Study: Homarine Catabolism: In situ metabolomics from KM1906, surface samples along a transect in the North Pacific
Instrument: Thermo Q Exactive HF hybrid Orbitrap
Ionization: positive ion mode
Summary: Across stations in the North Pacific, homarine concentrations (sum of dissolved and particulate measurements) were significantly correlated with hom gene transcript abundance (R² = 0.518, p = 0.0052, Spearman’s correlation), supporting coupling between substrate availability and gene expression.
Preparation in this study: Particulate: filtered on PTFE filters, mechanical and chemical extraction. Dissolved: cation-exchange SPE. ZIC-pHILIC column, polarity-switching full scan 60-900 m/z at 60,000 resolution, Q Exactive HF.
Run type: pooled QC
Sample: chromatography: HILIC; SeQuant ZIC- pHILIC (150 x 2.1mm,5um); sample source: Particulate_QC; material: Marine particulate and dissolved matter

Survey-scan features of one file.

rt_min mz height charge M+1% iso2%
2.22 548.272 1.3e5 - - -
2.22 288.192 9.2e4 - - -
2.22 304.166 6.3e4 - - -
2.22 198.053 5.0e4 - - -
2.24 137.096 9.0e4 - - -
2.24 366.203 5.2e4 - - -
2.24 101.060 3.6e4 - - -
2.24 129.070 3.3e4 - - -
2.25 246.170 2.2e5 - - -
2.25 119.086 1.3e5 - - -
2.25 318.203 9.9e4 - - -
2.25 269.161 6.3e4 - - -
2.25 362.254 4.2e4 - - -
2.25 140.107 3.8e4 - - -
2.25 255.133 3.3e4 - - -
2.25 121.065 3.3e4 - - -
2.25 261.121 3.2e4 - - -
2.25 501.304 3.2e4 - - -
2.27 274.176 2.4e5 - - -
2.27 232.155 1.8e5 - - -
2.27 300.192 1.4e5 - - -
2.27 204.123 1.4e5 - - -
2.27 245.139 1.4e5 - - -
2.27 384.187 1.3e5 - - -
2.27 308.207 1.2e5 - - -
2.27 95.086 1.1e5 - - -
2.27 187.097 1.1e5 - - -
2.27 286.128 1.1e5 - - -
2.27 356.155 1.0e5 - - -
2.27 169.086 9.5e4 - - -
2.27 105.070 8.6e4 - - -
2.27 368.426 8.5e4 1 34 -
2.27 204.088 8.1e4 - - -
2.27 330.203 8.1e4 - - -
2.27 198.113 8.1e4 - - -
2.27 460.277 7.5e4 - - -
2.27 279.165 7.5e4 - - -
2.27 430.266 7.3e4 - - -
2.27 396.213 5.4e4 - - -
2.27 315.158 5.1e4 - - -
